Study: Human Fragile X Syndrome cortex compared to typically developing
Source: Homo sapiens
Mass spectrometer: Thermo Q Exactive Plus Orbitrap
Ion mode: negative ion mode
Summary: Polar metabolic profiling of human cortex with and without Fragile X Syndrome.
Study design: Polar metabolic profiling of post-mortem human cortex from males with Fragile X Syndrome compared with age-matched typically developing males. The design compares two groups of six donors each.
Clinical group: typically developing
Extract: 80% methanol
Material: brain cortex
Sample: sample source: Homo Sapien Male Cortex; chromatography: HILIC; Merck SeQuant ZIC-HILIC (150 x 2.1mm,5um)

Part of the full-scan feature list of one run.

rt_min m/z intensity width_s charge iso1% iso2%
4.06 172.062 6.8e4 14 - - -
4.06 311.071 6.4e4 30 - - -
4.06 173.046 6.0e4 10 - - -
4.06 213.089 5.8e4 7 - - -
4.06 113.023 5.8e4 20 - - -
4.06 183.067 5.2e4 14 - - -
4.06 210.078 3.9e4 16 - - -
4.06 200.093 3.9e4 14 - - -
4.08 182.027 9.3e4 29 - - -
4.08 222.077 5.4e4 28 - - -
4.08 136.039 4.8e4 25 - - -
4.08 96.008 4.2e4 22 - - -
4.08 135.044 4.0e4 90 - - -
4.10 161.045 5.7e4 58 - - -
4.10 278.115 4.1e4 44 - - -
4.10 188.111 3.5e4 32 - - -
4.13 143.107 2.6e5 62 - - -
4.13 116.070 2.6e5 7 - - -
4.13 162.022 8.3e4 26 - - -
4.15 234.077 1.6e5 26 - - -
4.15 91.029 1.4e5 6 - - -
4.15 158.126 1.2e5 108 - - -
4.18 151.050 2.2e5 25 - - -
4.18 121.040 1.9e5 79 - - -
4.18 218.113 4.3e4 9 - - -
4.18 183.067 4.2e4 7 - - -
4.18 127.050 3.5e4 35 - - -
4.20 132.011 3.4e5 12 - - -
4.20 128.034 2.6e5 30 - - -
4.20 135.030 1.8e5 22 - - -
4.20 123.055 1.6e5 32 - - -
4.20 136.051 1.4e5 7 - - -
4.20 258.146 1.4e5 36 - - -
4.20 165.066 1.1e5 26 - - -
4.20 237.088 7.9e4 25 - - -
4.20 172.062 6.9e4 9 - - -
4.20 160.051 6.4e4 7 - - -
4.20 218.092 6.1e4 17 - - -
4.20 119.060 5.2e4 6 - - -
4.20 164.046 4.6e4 6 - - -
4.20 202.073 4.4e4 9 - - -
4.20 216.089 4.4e4 9 - - -
4.20 200.093 3.7e4 10 - - -
4.22 255.099 3.1e5 26 1 14 -
4.22 277.081 7.9e4 25 - - -
4.22 183.077 7.6e4 29 - - -
4.22 215.073 4.6e4 16 - - -
4.25 76.969 3.8e5 6 - - -
4.25 207.077 2.1e5 26 - - -
4.25 104.042 1.6e5 26 - - -
4.25 174.022 1.4e5 27 1 10 -
4.25 218.114 5.4e4 6 - - -
4.25 271.045 4.2e4 16 - - -
4.27 94.037 1.1e5 262 - - -
4.30 131.035 1.5e5 6 - - -
4.30 105.045 1.2e5 10 - - -
4.30 96.044 1.0e5 29 - - -
4.30 108.055 3.7e4 6 - - -
4.32 146.081 1.8e5 20 - - -
4.32 218.093 6.5e4 10 - - -
4.32 218.122 5.9e4 32 - - -
4.34 189.033 1.7e5 29 - - -
4.34 392.069 4.3e4 37 - - -
4.34 399.058 3.7e4 32 - - -
4.37 116.071 2.6e5 19 - - -
4.37 137.035 1.3e5 30 - - -
4.37 227.049 1.1e5 27 - - -
4.37 155.045 7.7e4 26 - - -
4.37 111.055 5.2e4 35 - - -
4.37 309.113 3.8e4 49 - - -
4.39 130.050 3.4e5 7 - - -
4.39 221.093 8.3e4 20 - - -
4.39 267.074 4.4e4 14 - - -
4.39 226.089 3.5e4 39 - - -
4.42 76.969 3.9e5 4 - - -
4.42 218.114 5.9e4 7 - - -
4.42 134.007 3.7e4 19 - - -
4.42 133.015 3.7e4 20 - - -
4.44 121.028 2.8e5 14 - - -
4.44 400.055 1.1e5 37 1 21 -
4.44 213.124 6.9e4 37 - - -
4.45 236.093 8.0e4 29 1 13 -
4.49 134.046 2.6e5 9 - - -
4.49 160.006 4.7e4 26 - - -
4.49 215.128 3.7e4 43 - - -
4.51 240.085 1.5e5 39 - - -
4.51 220.107 1.2e5 39 - - -
4.51 195.033 1.1e5 26 - - -
4.51 445.200 1.0e5 31 1 19 -
4.51 281.099 1.0e5 35 - - -
4.51 135.055 3.6e4 17 - - -
4.52 322.077 2.1e5 45 - - -
4.52 456.236 3.8e4 40 - - -
4.54 109.040 3.0e5 6 - - -
4.54 114.055 3.0e5 36 - - -
4.54 145.051 3.0e5 10 - - -
4.54 115.075 2.5e5 30 - - -
4.54 157.051 1.7e5 10 - - -
4.54 90.008 1.6e5 6 - - -
4.54 131.035 1.6e5 10 - - -
4.54 91.029 1.5e5 7 - - -
4.54 148.051 1.3e5 9 - - -
4.54 105.045 1.0e5 13 - - -
4.54 172.062 8.3e4 7 - - -
4.54 147.067 8.2e4 12 - - -
4.54 162.066 6.4e4 12 - - -
4.54 177.077 5.4e4 12 - - -
4.54 202.073 5.3e4 4 - - -
4.54 213.089 4.9e4 12 - - -
4.54 262.067 4.9e4 36 - - -
4.54 149.046 4.8e4 10 - - -
4.54 96.055 4.7e4 9 - - -
4.54 210.078 4.7e4 12 - - -
4.54 183.067 4.5e4 4 - - -
4.54 133.040 4.3e4 16 - - -
4.54 161.082 4.3e4 9 - - -
4.54 138.066 4.2e4 10 - - -
4.54 228.089 4.0e4 3 - - -
4.54 146.035 3.9e4 4 - - -
4.54 459.197 3.8e4 32 - - -
4.54 184.062 3.7e4 13 - - -
4.54 165.077 3.7e4 9 - - -
4.54 97.039 3.6e4 14 - - -
4.54 201.077 3.6e4 16 - - -
4.54 116.024 3.6e4 7 - - -
4.56 142.050 2.9e5 12 - - -
4.56 110.975 2.9e5 19 - - -
4.56 321.081 6.2e4 46 - - -
4.56 244.100 4.9e4 35 - - -
4.61 127.025 2.8e5 7 - - -
4.61 113.054 2.7e5 13 - - -
4.61 146.081 2.4e5 24 - - -
4.61 219.101 5.0e4 35 - - -
4.61 251.079 4.6e4 22 - - -
4.61 162.957 3.7e4 17 - - -
4.63 147.044 3.5e5 10 - - -
4.63 133.049 1.3e5 22 - - -
4.63 165.018 4.3e4 185 - - -
4.66 164.063 6.6e4 11 - - -
4.66 416.168 6.1e4 54 - - -
4.66 213.186 5.6e4 178 - - -
4.66 137.060 5.1e4 104 - - -
4.68 113.047 8.5e4 20 - - -
4.70 115.075 2.4e5 7 - - -
4.70 145.051 1.6e5 7 - - -
4.70 120.995 1.1e5 20 - - -
4.70 118.040 1.0e5 6 - - -
4.70 131.035 1.0e5 6 - - -
4.70 231.098 7.0e4 28 - - -
4.70 124.051 6.0e4 6 - - -
4.70 144.056 5.0e4 7 - - -
4.70 470.159 4.8e4 11 1 28 -
4.70 139.006 4.4e4 22 - - -
4.70 420.109 3.6e4 17 - - -
4.73 144.066 1.2e5 40 - - -
4.73 148.051 9.2e4 7 - - -
4.73 122.035 6.5e4 4 - - -
4.73 114.018 5.1e4 6 - - -
4.73 110.957 4.4e4 13 - - -
4.73 213.143 4.1e4 168 - - -
4.75 173.092 2.6e5 68 - - -
4.75 204.064 8.1e4 16 - - -
4.75 216.088 7.5e4 32 - - -
4.75 164.057 5.9e4 23 - - -
4.75 140.071 4.6e4 78 - - -
4.78 129.018 1.2e5 42 - - -
4.78 164.065 9.6e4 16 - - -
4.78 351.133 8.4e4 16 - - -
4.78 247.082 7.0e4 32 - - -
4.78 274.112 6.9e4 23 - - -
4.78 166.078 6.6e4 17 - - -
4.78 392.078 5.5e4 14 - - -
4.78 203.001 4.5e4 16 - - -
4.78 164.049 4.5e4 6 - - -
4.78 555.239 4.2e4 26 - - -
4.78 265.044 1.5e5 19 1 13 -
4.80 142.050 3.5e5 19 - - -
4.80 148.006 1.6e5 22 - - -
4.80 238.128 7.5e4 130 - - -
4.80 167.020 5.6e4 22 - - -
4.80 144.029 4.3e4 33 - - -
4.80 431.179 4.3e4 22 - - -
4.80 189.003 4.3e4 24 - - -
4.80 149.060 3.6e4 17 - - -
4.80 196.134 3.6e4 22 - - -
4.80 452.105 3.5e4 11 1 21 -
4.82 281.036 1.6e5 17 1 11 -
4.82 131.035 1.0e5 7 - - -
4.82 110.024 1.0e5 19 - - -
4.82 430.123 7.4e4 11 1 23 -
4.82 386.121 6.4e4 20 - - -
4.82 168.013 6.3e4 20 - - -
4.82 107.024 5.9e4 7 - - -
4.82 198.113 5.3e4 22 - - -
4.82 180.033 4.6e4 44 - - -
4.82 186.114 4.5e4 75 - - -
4.82 169.061 4.3e4 30 - - -
4.82 180.066 3.9e4 19 - - -
4.82 203.032 3.8e4 19 - - -
4.85 121.051 1.2e5 13 - - -
4.85 156.066 1.2e5 39 - - -
4.85 82.040 8.2e4 14 - - -
4.85 112.039 7.3e4 37 - - -
4.85 200.056 6.9e4 17 - - -
4.85 122.035 6.7e4 7 - - -
4.85 434.088 6.1e4 15 1 16 -
4.85 165.068 5.2e4 19 - - -
4.85 410.088 5.1e4 18 1 38 -
4.85 103.998 4.5e4 75 - - -
4.85 122.024 3.6e4 22 - - -
4.85 152.034 3.6e4 17 - - -
4.85 305.037 3.5e4 18 - - -
4.87 306.058 3.5e5 22 1 12 -
4.87 409.145 2.7e5 14 1 18 -
4.87 487.132 1.9e5 15 - - -
4.87 191.075 1.8e5 27 - - -
4.87 157.012 1.6e5 6 - - -
4.87 371.096 1.5e5 15 - - -
4.87 481.194 7.3e4 23 1 32 -
4.87 191.019 7.3e4 36 - - -
4.87 454.150 4.3e4 17 - - -
4.88 434.142 2.0e5 19 1 18 9
4.90 163.039 3.3e5 19 - - -
4.90 495.118 3.1e5 20 - - -
4.90 426.124 2.5e5 16 - - -
4.90 329.021 2.0e5 13 - - -
4.90 433.106 1.3e5 19 1 22 -
4.90 328.027 6.2e4 13 - - -
4.90 220.147 5.4e4 7 - - -
4.90 569.254 4.6e4 23 1 34 -
4.90 173.008 4.5e4 17 - - -
4.90 448.104 3.9e4 19 - - -
4.90 494.122 7.5e4 17 - - -
4.90 432.109 3.6e4 22 - - -
4.92 488.136 4.3e4 12 1 13 -
4.92 204.033 3.8e4 22 - - -
4.92 413.168 3.6e4 22 - - -
4.92 422.088 5.3e4 19 1 16 -
4.94 196.028 3.1e5 24 - - -
4.94 322.092 1.6e5 11 1 16 -
4.94 245.078 1.5e5 19 1 13 -
4.94 89.019 1.2e5 9 - - -
4.94 404.131 8.5e4 18 - - -
4.94 417.162 7.9e4 20 1 21 -
4.94 119.049 7.0e4 23 - - -
4.94 84.008 5.2e4 16 - - -
4.94 427.125 4.2e4 16 - - -
4.94 197.005 3.5e4 11 - - -
4.97 401.083 1.4e5 11 1 16 -
4.97 425.014 9.4e4 21 - - -
4.97 496.122 6.6e4 18 - - -
4.97 480.113 5.7e4 10 1 28 -
4.97 281.084 5.2e4 15 - - -
4.97 117.035 4.1e4 7 - - -
4.97 74.992 4.0e4 16 - - -
4.99 132.056 3.8e5 13 - - -
4.99 279.068 3.6e5 10 1 14 -
4.99 109.040 3.1e5 16 - - -
4.99 145.051 2.5e5 4 - - -
4.99 89.020 2.4e5 6 - - -
4.99 288.090 1.6e5 9 1 11 -
4.99 91.029 1.4e5 9 - - -
4.99 171.066 1.4e5 16 - - -
4.99 148.051 1.3e5 6 - - -
4.99 105.045 1.3e5 13 - - -
4.99 339.071 9.1e4 13 - - -
4.99 278.072 8.4e4 12 - - -
4.99 131.035 7.1e4 7 - - -
4.99 124.050 6.3e4 6 - - -
4.99 100.039 6.3e4 30 - - -
4.99 443.108 4.9e4 19 - - -
4.99 78.958 3.9e4 19 - - -
4.99 146.060 3.7e4 29 - - -
5.02 340.084 1.7e5 13 - - -
5.02 200.061 8.9e4 19 - - -
5.02 189.064 7.6e4 6 - - -
5.02 447.174 7.2e4 17 - - -
5.02 436.072 4.1e4 13 - - -
5.04 437.068 1.3e5 14 1 28 -
5.04 315.034 1.3e5 14 - - -
5.04 229.052 5.0e4 10 - - -
5.04 113.023 4.9e4 30 - - -
5.04 162.957 4.3e4 17 - - -
5.04 110.060 4.0e4 9 - - -
5.06 135.023 1.9e5 24 - - -
5.06 135.023 8.4e4 10 - - -
5.06 135.013 7.3e4 10 - - -
5.06 96.968 5.0e4 6 - - -
5.06 161.064 4.1e4 20 - - -
5.06 147.048 4.0e4 24 - - -
5.09 343.095 1.2e5 11 - - -
5.09 187.032 9.4e4 9 - - -
5.09 167.034 6.0e4 17 - - -
5.09 130.040 4.8e4 7 - - -
5.11 253.131 2.1e5 24 - - -
5.11 101.023 9.2e4 86 - - -
5.11 206.049 8.2e4 36 - - -
5.11 95.979 7.6e4 188 - - -
5.11 110.999 6.5e4 182 - - -
5.11 126.030 5.6e4 125 - - -
5.11 124.039 4.3e4 85 - - -
5.11 342.099 3.9e4 13 - - -
5.11 211.008 3.9e4 7 - - -
5.11 331.008 3.9e4 17 - - -
5.13 244.130 2.1e5 30 1 14 -
5.13 172.986 1.2e5 26 - - -
5.13 296.100 9.0e4 49 - - -
5.13 271.070 7.7e4 8 - - -
5.13 135.018 6.7e4 6 - - -
5.13 136.996 5.7e4 8 - - -
5.13 97.149 4.8e4 10 - - -
5.13 473.055 4.3e4 23 - - -
5.16 107.035 2.0e5 11 - - -
5.16 117.035 1.2e5 21 - - -
5.16 92.049 7.0e4 6 - - -
5.16 429.078 5.8e4 17 - - -
5.16 118.040 5.3e4 6 - - -
5.16 159.102 4.6e4 6 - - -
5.16 348.057 9.3e4 23 - - -
5.18 451.073 3.3e5 20 1 16 -
5.18 223.028 2.1e5 16 - - -
5.18 346.119 2.0e5 25 - - -
5.18 93.027 1.5e5 13 - - -
5.18 309.018 4.2e4 4 - - -
5.18 344.183 4.1e4 57 - - -
5.18 603.076 3.8e4 13 - - -
5.18 222.044 3.7e4 6 - - -
5.19 467.047 6.8e4 19 1 15 -
5.21 89.032 2.1e5 6 - - -
5.21 74.023 1.9e5 50 - - -
5.21 137.034 1.4e5 27 - - -
5.21 328.040 1.3e5 16 - - -
5.21 609.094 7.5e4 18 1 27 -
5.21 281.115 6.4e4 27 - - -
5.21 291.109 5.8e4 13 - - -
5.21 294.049 5.7e4 20 - - -
5.21 213.185 5.5e4 10 - - -
5.21 150.066 5.2e4 10 - - -
5.21 92.042 5.1e4 6 - - -
5.21 348.953 5.0e4 27 - - -
5.21 337.016 4.5e4 26 - - -
5.21 326.082 3.6e4 23 - - -
5.23 75.007 1.3e5 20 - - -
5.23 258.079 1.2e5 26 - - -
5.23 156.012 9.6e4 20 - - -
5.23 301.152 6.4e4 30 - - -
5.23 207.077 4.9e4 6 - - -
5.23 92.031 4.7e4 7 - - -
5.23 347.123 4.3e4 23 - - -
5.23 331.033 4.2e4 7 - - -
5.23 504.140 4.6e4 27 1 24 -
5.25 89.037 1.3e5 10 - - -
5.25 135.081 1.1e5 8 - - -
5.25 310.030 9.9e4 13 - - -
5.25 89.006 9.2e4 4 - - -
5.25 132.056 8.0e4 8 - - -
5.25 138.019 5.9e4 49 - - -
5.25 213.078 5.7e4 6 - - -
5.25 445.056 5.1e4 17 - - -
5.25 261.099 3.8e4 6 - - -
5.28 89.030 3.5e5 6 - - -
5.28 154.050 3.0e5 21 - - -
5.28 294.056 3.0e5 20 1 10 -
5.28 200.002 2.8e5 20 - - -
5.28 213.008 2.6e5 17 - - -
5.28 309.026 2.1e5 23 - - -
5.28 281.126 1.3e5 30 - - -
5.28 129.018 1.2e5 18 - - -
5.28 89.010 1.2e5 18 - - -
5.28 89.038 1.0e5 6 - - -
5.28 232.028 7.2e4 10 - - -
5.28 496.168 4.4e4 14 - - -
5.28 267.035 4.2e4 4 - - -
5.28 317.126 3.8e4 4 - - -
5.28 372.189 3.8e4 28 - - -
5.30 187.032 3.0e5 7 - - -
5.30 89.035 1.3e5 7 - - -
5.30 190.050 9.5e4 21 - - -
5.30 263.023 8.0e4 14 - - -
5.30 137.037 7.9e4 17 - - -
5.30 330.039 6.2e4 14 - - -
5.30 272.980 5.2e4 17 - - -
5.30 261.109 4.6e4 17 - - -
5.30 255.243 4.5e4 7 - - -
5.30 365.099 3.9e4 13 1 15 -
5.30 234.956 5.2e4 21 - - -
5.30 288.096 4.9e4 14 - - -
5.32 115.075 2.6e5 75 - - -
5.32 287.990 2.6e5 20 - - -
5.32 311.026 1.7e5 17 - - -
5.32 192.001 1.4e5 18 - - -
5.32 289.986 1.0e5 17 - - -
5.32 191.019 8.9e4 14 - - -
5.32 251.043 8.7e4 12 - - -
5.32 173.081 8.2e4 7 - - -
5.32 247.045 7.3e4 6 - - -
5.32 237.005 6.7e4 14 - - -
5.32 250.145 6.0e4 4 - - -
5.32 257.083 5.9e4 4 - - -
5.32 242.104 4.5e4 4 - - -
